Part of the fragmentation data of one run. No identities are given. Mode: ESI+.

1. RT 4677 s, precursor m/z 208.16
**+++ (>40%)** 84.9604; 143.9970
**++ (10-40%)** 102.9709; 120.9810; 125.9865; 165.1138
**+ (<10%)** 55.0241; 59.0613; 97.0766; 124.0417; 150.1026; 162.0080; 188.8766; 191.1292

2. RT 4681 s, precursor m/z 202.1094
**+++ (>40%)** 161.0823; 202.1087
**++ (10-40%)** 120.0561; 162.0903; 179.0934
**+ (<10%)** 67.9605; 93.0456; 132.9689; 134.0710; 160.0607

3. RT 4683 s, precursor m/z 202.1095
**+++ (>40%)** 161.0825; 202.1088
**++ (10-40%)** 120.0559; 162.0907; 175.0983; 179.0928
**+ (<10%)** 79.0302; 93.0456; 114.9571; 122.0721; 132.9694; 134.0721; 150.9796; 160.9649

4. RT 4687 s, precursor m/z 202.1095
**+++ (>40%)** 161.0824; 202.1089
**++ (10-40%)** 120.0560; 134.0717; 162.0905; 175.0983; 179.0926
**+ (<10%)** 79.0301; 121.0641; 122.0717; 132.9682; 150.9799; 160.0876; 178.9747

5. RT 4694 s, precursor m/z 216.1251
**+++ (>40%)** 151.9405; 216.1245
**++ (10-40%)** 133.9301; 134.0714; 175.0978
**+ (<10%)** 89.9397; 107.0612; 120.0562; 122.0717; 165.0644; 189.1135

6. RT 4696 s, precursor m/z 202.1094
**+++ (>40%)** 161.0823; 202.1091
**++ (10-40%)** 120.0559; 175.0986; 179.0932
**+ (<10%)** 79.0302; 97.0766; 121.0641; 122.0718; 132.9690; 134.0718; 150.9800; 162.0903; 178.9750

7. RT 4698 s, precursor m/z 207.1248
**+++ (>40%)** 115.9645; 133.9748; 165.1136; 207.1224
**++ (10-40%)** 124.0874; 148.0868; 166.0977; 184.0015
**+ (<10%)** 83.0611; 84.9144; 137.0823; 150.1358; 156.9911; 165.9909

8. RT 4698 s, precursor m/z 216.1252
**+++ (>40%)** 151.9406
**++ (10-40%)** 133.9298; 134.0719; 175.0984; 216.1249
**+ (<10%)** 62.9098; 97.0774; 107.0613; 145.8957; 169.9523; 173.0808; 174.9561; 176.1066; 189.1138

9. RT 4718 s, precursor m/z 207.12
**+++ (>40%)** 115.9645; 133.9749; 165.1136
**++ (10-40%)** 124.0872; 137.0824; 148.0871; 166.0978; 184.0024
**+ (<10%)** 83.0614; 95.0606; 110.0715; 161.0825; 164.1185; 179.0933

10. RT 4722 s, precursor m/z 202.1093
**+++ (>40%)** 161.0823
**++ (10-40%)** 120.0560; 179.0929; 202.1088
**+ (<10%)** 79.0301; 121.0640; 134.0717; 175.0985

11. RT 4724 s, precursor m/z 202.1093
**+++ (>40%)** 161.0822
**++ (10-40%)** 120.0560; 179.0925; 202.1086
**+ (<10%)** 162.0908; 175.0988

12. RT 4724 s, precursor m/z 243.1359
**+++ (>40%)** 161.0828; 202.1088
**++ (10-40%)** 178.9602; 179.0927; 220.1202; 243.1363
**+ (<10%)** 53.9003; 103.8643; 178.9743

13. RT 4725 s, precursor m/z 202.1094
**+++ (>40%)** 161.0822; 202.1089
**++ (10-40%)** 120.0559; 179.0926
**+ (<10%)** 93.0454; 134.0718; 162.0903; 175.0983

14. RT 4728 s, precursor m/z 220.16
**+++ (>40%)** 137.0824; 179.0929
**++ (10-40%)** 136.0870; 177.1143; 178.1089; 202.1091; 220.1565
**+ (<10%)** 97.0766; 150.1029; 161.0824; 163.0976; 176.9728; 179.1289; 197.1038

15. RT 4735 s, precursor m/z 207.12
**+++ (>40%)** 115.9644; 133.9748; 165.1133; 207.1229
**++ (10-40%)** 111.0920; 124.0874; 137.0826; 148.0876; 161.0819; 164.1181; 165.9912; 166.0980; 179.0932; 184.0022

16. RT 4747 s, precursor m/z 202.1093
**+++ (>40%)** 161.0823; 202.1087
**++ (10-40%)** 120.0559; 179.0930
**+ (<10%)** 121.0643; 134.0715; 162.0899; 175.0981

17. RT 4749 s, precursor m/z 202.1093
**+++ (>40%)** 161.0823
**++ (10-40%)** 120.0559; 179.0931; 202.1090
**+ (<10%)** 134.0715; 162.0902; 175.0984

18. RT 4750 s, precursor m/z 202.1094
**+++ (>40%)** 161.0823; 202.1087
**++ (10-40%)** 120.0560; 179.0931
**+ (<10%)** 93.0453; 122.0719; 134.0716; 162.0904; 175.0981

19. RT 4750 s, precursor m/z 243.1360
**+++ (>40%)** 161.0825; 202.1087; 220.1200
**++ (10-40%)** 178.9603; 179.0922; 243.1363
**+ (<10%)** 89.0583; 120.9574; 134.0718; 200.0938

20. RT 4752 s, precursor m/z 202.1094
**+++ (>40%)** 161.0823; 202.1088
**++ (10-40%)** 120.0562; 179.0926
**+ (<10%)** 134.0716; 162.0902; 175.0982

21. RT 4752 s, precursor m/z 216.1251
**+++ (>40%)** 134.0715; 151.9408; 175.0974; 216.1241
**++ (10-40%)** 136.0866; 148.0871; 173.0828
**+ (<10%)** 107.0608; 120.0562; 174.0772; 192.9685; 207.2299

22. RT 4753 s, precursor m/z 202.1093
**+++ (>40%)** 161.0823; 202.1088
**++ (10-40%)** 120.0559; 179.0930
**+ (<10%)** 79.0299; 93.0453; 134.0714; 162.0899; 175.0980

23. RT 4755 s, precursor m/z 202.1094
**+++ (>40%)** 161.0823; 202.1087
**++ (10-40%)** 120.0562; 179.0926
**+ (<10%)** 79.0301; 93.0457; 122.0718; 134.0717; 162.0899; 175.0979

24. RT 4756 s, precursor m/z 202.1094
**+++ (>40%)** 161.0823
**++ (10-40%)** 120.0559; 179.0929; 202.1086
**+ (<10%)** 134.0714; 175.0985

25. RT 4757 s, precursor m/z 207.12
**+++ (>40%)** 115.9645; 165.1134
**++ (10-40%)** 83.0613; 124.0872; 133.9751; 137.0826; 148.0864; 166.0982; 179.0933
**+ (<10%)** 125.0715; 150.1030; 164.1186; 184.0019; 190.1341

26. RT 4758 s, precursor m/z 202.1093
**+++ (>40%)** 161.0822
**++ (10-40%)** 120.0559; 179.0928; 202.1087
**+ (<10%)** 79.0303; 93.0456; 134.0714; 162.0910; 175.0985

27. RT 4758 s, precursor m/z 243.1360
**+++ (>40%)** 161.0825; 202.1085
**++ (10-40%)** 178.9598; 220.1203; 243.1355
**+ (<10%)** 55.0814; 135.9779; 200.0921

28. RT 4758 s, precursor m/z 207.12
**+++ (>40%)** 115.9646; 165.1136; 207.1233
**++ (10-40%)** 124.0874; 133.9748; 137.0825; 148.0872; 166.0977
**+ (<10%)** 70.0658; 83.0610; 164.1192; 179.0933; 184.0017; 186.9748

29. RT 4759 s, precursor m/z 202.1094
**+++ (>40%)** 161.0823
**++ (10-40%)** 120.0558; 179.0927; 202.1088
**+ (<10%)** 79.0300; 134.0715; 162.0905; 175.0987

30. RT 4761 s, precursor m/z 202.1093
**+++ (>40%)** 161.0822; 202.1086
**++ (10-40%)** 120.0560; 179.0930
**+ (<10%)** 79.0300; 121.0636; 134.0715; 162.0898; 175.0976

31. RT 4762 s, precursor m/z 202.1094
**+++ (>40%)** 161.0822; 202.1087
**++ (10-40%)** 120.0560; 179.0928
**+ (<10%)** 79.0299; 93.0454; 134.0716; 136.0871; 162.0902; 175.0976

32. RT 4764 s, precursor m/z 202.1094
**+++ (>40%)** 161.0823
**++ (10-40%)** 120.0560; 179.0929; 202.1087
**+ (<10%)** 79.0299; 93.0455; 134.0715; 175.0980

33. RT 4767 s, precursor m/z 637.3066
**+++ (>40%)** 525.1811; 581.2424
**++ (10-40%)** 337.0240; 393.0858; 469.1166
**+ (<10%)** 57.0709; 83.0499; 92.0438; 143.8734; 147.1166; 233.8064; 239.0476; 637.3099

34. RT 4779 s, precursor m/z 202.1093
**+++ (>40%)** 161.0822
**++ (10-40%)** 120.0559; 179.0928; 202.1086
**+ (<10%)** 79.0299; 121.0643; 134.0710; 162.0903; 175.0976

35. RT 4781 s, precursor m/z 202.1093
**+++ (>40%)** 161.0822; 202.1087
**++ (10-40%)** 120.0560; 179.0924
**+ (<10%)** 79.0301; 93.0455; 122.0717; 134.0717; 136.0873; 162.0902; 175.0981

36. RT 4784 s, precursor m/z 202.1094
**+++ (>40%)** 161.0822
**++ (10-40%)** 120.0561; 179.0927; 202.1086
**+ (<10%)** 134.0715; 162.0903; 175.0980

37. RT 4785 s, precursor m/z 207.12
**+++ (>40%)** 165.1135
**++ (10-40%)** 83.0612; 115.9643; 124.0876; 133.9750; 137.0824; 148.0871; 161.0830; 166.0977; 179.0928
**+ (<10%)** 70.0662; 164.1178; 184.0021; 190.1330

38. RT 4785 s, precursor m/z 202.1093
**+++ (>40%)** 161.0823
**++ (10-40%)** 120.0560; 179.0932; 202.1087
**+ (<10%)** 79.0300; 134.0712; 162.0904; 175.0983

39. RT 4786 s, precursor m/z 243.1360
**+++ (>40%)** 161.0822; 202.1089
**++ (10-40%)** 178.9614; 179.0923; 220.1194
**+ (<10%)** 85.0711; 106.8616; 118.0404; 150.9798; 160.9648; 208.9835; 226.0062; 243.1375

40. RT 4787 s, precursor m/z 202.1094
**+++ (>40%)** 161.0822; 202.1088
**++ (10-40%)** 120.0559; 179.0928
**+ (<10%)** 79.0299; 134.0714; 162.0902; 175.0977

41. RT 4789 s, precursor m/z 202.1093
**+++ (>40%)** 161.0823; 202.1088
**++ (10-40%)** 120.0559; 179.0928
**+ (<10%)** 79.0299; 122.0715; 134.0718; 162.0898; 175.0977

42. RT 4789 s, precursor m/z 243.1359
**+++ (>40%)** 161.0818; 202.1088; 220.1200
**++ (10-40%)** 120.0561; 178.9602; 179.0929; 243.1356
**+ (<10%)** 65.9195

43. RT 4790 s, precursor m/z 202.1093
**+++ (>40%)** 161.0822; 202.1089
**++ (10-40%)** 120.0560; 179.0929
**+ (<10%)** 79.0300; 93.0453; 121.0639; 134.0715; 162.0899; 175.0983

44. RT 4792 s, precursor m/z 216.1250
**+++ (>40%)** 151.9404; 175.0982; 216.1242
**++ (10-40%)** 107.0617; 122.0720; 134.0719; 189.1123
**+ (<10%)** 87.8840; 115.9470; 120.0566; 133.9302; 148.0878

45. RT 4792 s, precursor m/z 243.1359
**+++ (>40%)** 161.0819; 202.1083
**++ (10-40%)** 120.0558; 220.1194; 243.1352
**+ (<10%)** 59.0373; 62.9823; 70.0657; 90.0339; 96.0108; 179.0934; 190.1999

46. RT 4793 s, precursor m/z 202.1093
**+++ (>40%)** 161.0822; 202.1088
**++ (10-40%)** 120.0560; 179.0926
**+ (<10%)** 79.0301; 93.0454; 134.0719; 162.0909; 175.0988

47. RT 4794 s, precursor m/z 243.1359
**+++ (>40%)** 161.0823; 202.1089
**++ (10-40%)** 179.0926; 220.1193; 243.1357
**+ (<10%)** 107.0710; 159.9996; 178.9601; 200.0937; 216.1247; 226.1092

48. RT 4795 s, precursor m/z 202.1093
**+++ (>40%)** 161.0823; 202.1088
**++ (10-40%)** 120.0563; 179.0927
**+ (<10%)** 79.0298; 81.0455; 93.0455; 121.0646; 134.0718; 162.0903; 175.0984

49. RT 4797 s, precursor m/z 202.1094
**+++ (>40%)** 161.0823
**++ (10-40%)** 120.0561; 179.0929; 202.1088
**+ (<10%)** 93.0455; 134.0721; 162.0908; 175.0986

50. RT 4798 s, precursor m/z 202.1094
**+++ (>40%)** 161.0822; 202.1087
**++ (10-40%)** 120.0560; 179.0927
**+ (<10%)** 79.0298; 134.0716; 162.0899; 175.0978

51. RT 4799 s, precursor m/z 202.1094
**+++ (>40%)** 161.0823
**++ (10-40%)** 120.0560; 179.0929; 202.1087
**+ (<10%)** 121.0641; 134.0715; 162.0905; 175.0983

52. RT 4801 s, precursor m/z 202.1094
**+++ (>40%)** 161.0823
**++ (10-40%)** 120.0561; 179.0929; 202.1085
**+ (<10%)** 79.0300; 121.0639; 134.0715; 162.0905; 175.0979

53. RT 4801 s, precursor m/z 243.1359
**+++ (>40%)** 161.0827; 202.1087
**++ (10-40%)** 179.0938; 220.1197; 243.1369
**+ (<10%)** 76.1016; 90.0129; 120.0561; 178.9610

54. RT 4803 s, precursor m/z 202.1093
**+++ (>40%)** 161.0823
**++ (10-40%)** 120.0561; 179.0929; 202.1089
**+ (<10%)** 79.0300; 93.0454; 134.0716; 162.0899; 175.0984

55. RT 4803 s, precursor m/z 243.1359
**+++ (>40%)** 161.0825; 202.1084
**++ (10-40%)** 220.1197; 243.1363
**+ (<10%)** 77.0442; 89.9415; 118.0867; 179.0935; 226.1082

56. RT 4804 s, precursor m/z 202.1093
**+++ (>40%)** 161.0823; 202.1088
**++ (10-40%)** 120.0559; 179.0929
**+ (<10%)** 79.0300; 121.0640; 134.0716; 162.0902; 175.0979

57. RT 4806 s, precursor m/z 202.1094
**+++ (>40%)** 161.0823; 202.1087
**++ (10-40%)** 120.0560; 179.0927
**+ (<10%)** 79.0301; 93.0453; 121.0637; 134.0715; 162.0901; 175.0981

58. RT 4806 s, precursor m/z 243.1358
**+++ (>40%)** 161.0819; 202.1087
**++ (10-40%)** 179.0927; 220.1197
**+ (<10%)** 82.0949; 147.1471; 243.1349

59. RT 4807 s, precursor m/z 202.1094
**+++ (>40%)** 161.0823
**++ (10-40%)** 120.0560; 179.0928; 202.1086
**+ (<10%)** 79.0300; 93.0459; 121.0639; 134.0717; 162.0903; 175.0980

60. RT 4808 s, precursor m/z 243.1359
**+++ (>40%)** 161.0821; 202.1088; 220.1185
**++ (10-40%)** 179.0935; 243.1369
**+ (<10%)** 52.9865; 68.9836; 122.1466; 161.1863; 178.9745

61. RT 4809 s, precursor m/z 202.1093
**+++ (>40%)** 161.0823
**++ (10-40%)** 120.0560; 179.0929; 202.1087
**+ (<10%)** 79.0300; 93.0455; 95.0610; 107.0609; 121.0636; 134.0714; 136.0873; 162.0894; 175.0981

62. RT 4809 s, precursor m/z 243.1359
**+++ (>40%)** 161.0821; 202.1087; 220.1201
**++ (10-40%)** 81.0457; 179.0935; 243.1366
**+ (<10%)** 99.9306; 120.0569; 160.1198; 178.9604

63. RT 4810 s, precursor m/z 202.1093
**+++ (>40%)** 161.0823; 202.1086
**++ (10-40%)** 120.0560; 179.0926
**+ (<10%)** 79.0297; 93.0454; 121.0635; 134.0712; 162.0899; 175.0977

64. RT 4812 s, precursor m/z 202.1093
**+++ (>40%)** 161.0823; 202.1088
**++ (10-40%)** 120.0560; 179.0927
**+ (<10%)** 79.0299; 93.0453; 107.0609; 121.0637; 122.0715; 134.0714; 162.0902; 175.0981

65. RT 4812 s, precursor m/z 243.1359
**+++ (>40%)** 161.0822; 202.1085; 220.1199; 243.1362
**++ (10-40%)** 179.0928
**+ (<10%)** 66.9865; 88.9120; 105.0695; 122.0720; 134.0715; 200.0945

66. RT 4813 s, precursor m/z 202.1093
**+++ (>40%)** 161.0822
**++ (10-40%)** 120.0561; 179.0928; 202.1087
**+ (<10%)** 79.0301; 93.0452; 134.0718; 162.0903; 175.0980

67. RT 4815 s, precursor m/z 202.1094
**+++ (>40%)** 161.0822; 202.1085
**++ (10-40%)** 120.0560; 179.0928
**+ (<10%)** 79.0301; 93.0453; 121.0638; 122.0715; 134.0718; 162.0902; 175.0980

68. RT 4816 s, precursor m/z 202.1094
**+++ (>40%)** 161.0822
**++ (10-40%)** 120.0559; 179.0926; 202.1087
**+ (<10%)** 79.0299; 134.0718; 162.0905; 175.0982

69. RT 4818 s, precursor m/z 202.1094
**+++ (>40%)** 161.0822
**++ (10-40%)** 120.0560; 179.0924; 202.1087
**+ (<10%)** 79.0299; 121.0639; 122.0717; 134.0717; 162.0900; 175.0980

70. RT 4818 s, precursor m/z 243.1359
**+++ (>40%)** 161.0822; 202.1083
**++ (10-40%)** 120.0559; 178.9597; 179.0937; 220.1201; 243.1352
**+ (<10%)** 226.1086

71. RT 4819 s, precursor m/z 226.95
**+++ (>40%)** 90.9774
**++ (10-40%)** 186.0779
**+ (<10%)** 100.9552; 117.9797; 161.9697; 180.0776; 200.0924

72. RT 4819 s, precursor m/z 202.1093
**+++ (>40%)** 161.0822; 202.1088
**++ (10-40%)** 120.0559; 179.0926
**+ (<10%)** 79.0299; 93.0453; 121.0637; 134.0719; 136.0871; 162.0899; 175.0977

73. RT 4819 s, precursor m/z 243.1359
**+++ (>40%)** 161.0822; 202.1086; 220.1202
**++ (10-40%)** 179.0938; 243.1364
**+ (<10%)** 55.9830; 97.0770; 184.8894

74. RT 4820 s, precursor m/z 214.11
**+++ (>40%)** 173.0819; 214.1091
**++ (10-40%)** 132.0561; 149.9409; 174.0901; 187.0979
**+ (<10%)** 69.0051; 131.9305; 146.0715; 149.0812; 161.0833; 170.8550; 181.8885; 190.9316

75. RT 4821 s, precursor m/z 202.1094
**+++ (>40%)** 161.0823; 202.1088
**++ (10-40%)** 120.0559; 179.0926
**+ (<10%)** 79.0299; 93.0456; 121.0637; 134.0717; 162.0905; 175.0984

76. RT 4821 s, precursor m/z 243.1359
**+++ (>40%)** 161.0821; 202.1088; 220.1210
**++ (10-40%)** 179.0921; 243.1370
**+ (<10%)** 51.9549; 67.8938; 101.9674; 120.0565; 178.9613

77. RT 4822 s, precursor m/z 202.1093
**+++ (>40%)** 161.0822; 202.1087
**++ (10-40%)** 120.0560; 179.0928
**+ (<10%)** 79.0299; 93.0455; 121.0640; 134.0715; 162.0901; 175.0984

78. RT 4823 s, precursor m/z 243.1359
**+++ (>40%)** 161.0821; 202.1087
**++ (10-40%)** 179.0928; 220.1198; 243.1351
**+ (<10%)** 175.0985; 238.8514

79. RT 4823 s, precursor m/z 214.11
**+++ (>40%)** 173.0823; 214.1087
**++ (10-40%)** 132.0565; 149.9415; 174.0907
**+ (<10%)** 94.0277; 96.8835; 121.0640; 135.0798; 161.0820; 167.9814; 187.0986

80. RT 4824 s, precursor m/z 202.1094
**+++ (>40%)** 161.0822; 202.1087
**++ (10-40%)** 120.0558; 179.0928
**+ (<10%)** 79.0299; 93.0455; 121.0640; 134.0712; 162.0901; 175.0978

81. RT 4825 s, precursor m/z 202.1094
**+++ (>40%)** 161.0823
**++ (10-40%)** 120.0561; 179.0930; 202.1086
**+ (<10%)** 93.0456; 121.0640; 134.0715; 162.0901; 175.0986

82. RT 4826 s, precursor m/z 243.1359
**+++ (>40%)** 161.0822; 202.1087
**++ (10-40%)** 179.0931; 220.1196; 243.1359
**+ (<10%)** 82.9176; 91.1256; 92.9718

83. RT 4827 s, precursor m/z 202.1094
**+++ (>40%)** 161.0823; 202.1087
**++ (10-40%)** 120.0561; 179.0927
**+ (<10%)** 79.0299; 81.0453; 93.0454; 121.0638; 134.0713; 136.0867; 162.0903; 175.0979

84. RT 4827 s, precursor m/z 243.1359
**+++ (>40%)** 161.0820; 202.1088; 220.1200
**++ (10-40%)** 179.0929; 243.1364
**+ (<10%)** 55.0508; 100.0390; 178.9590

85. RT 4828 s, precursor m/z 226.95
**+++ (>40%)** 90.9774
**++ (10-40%)** 186.0777
**+ (<10%)** 83.0862; 84.0728; 159.0665; 200.0938; 221.0978

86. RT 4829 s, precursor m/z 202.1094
**+++ (>40%)** 161.0822; 202.1088
**++ (10-40%)** 120.0560; 179.0928
**+ (<10%)** 79.0299; 93.0455; 134.0716; 136.0874; 162.0904; 175.0979

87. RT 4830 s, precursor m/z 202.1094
**+++ (>40%)** 161.0823
**++ (10-40%)** 120.0560; 179.0925; 202.1086
**+ (<10%)** 79.0299; 93.0455; 162.0905; 175.0979

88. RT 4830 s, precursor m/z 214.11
**+++ (>40%)** 173.0824; 214.1088
**++ (10-40%)** 132.0558; 146.0716; 149.9406; 174.0905; 187.0982
**+ (<10%)** 91.0298; 92.0648; 122.0710; 131.9303; 161.0823

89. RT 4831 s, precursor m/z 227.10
**+++ (>40%)** 90.9773
**++ (10-40%)** 186.0781; 227.1040
**+ (<10%)** 69.0708; 117.9796; 161.9711; 187.0851; 204.0317

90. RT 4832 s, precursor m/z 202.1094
**+++ (>40%)** 161.0822; 202.1087
**++ (10-40%)** 120.0560; 179.0928
**+ (<10%)** 79.0299; 93.0454; 134.0712; 162.0896; 175.0981

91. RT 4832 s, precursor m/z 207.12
**+++ (>40%)** 165.1136
**++ (10-40%)** 83.0615; 115.9651; 124.0875; 133.9755; 137.0830; 148.0872; 161.0832; 166.0982; 179.0938; 207.1238
**+ (<10%)** 160.8689; 164.1194; 165.0776

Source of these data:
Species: Streptomyces coelicolor
Instrument: Diones UltiMate 3000
Preparation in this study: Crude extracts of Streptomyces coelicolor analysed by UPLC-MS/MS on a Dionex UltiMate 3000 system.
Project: Streptomyces data August 2019
Keywords: Streptomyces
Repository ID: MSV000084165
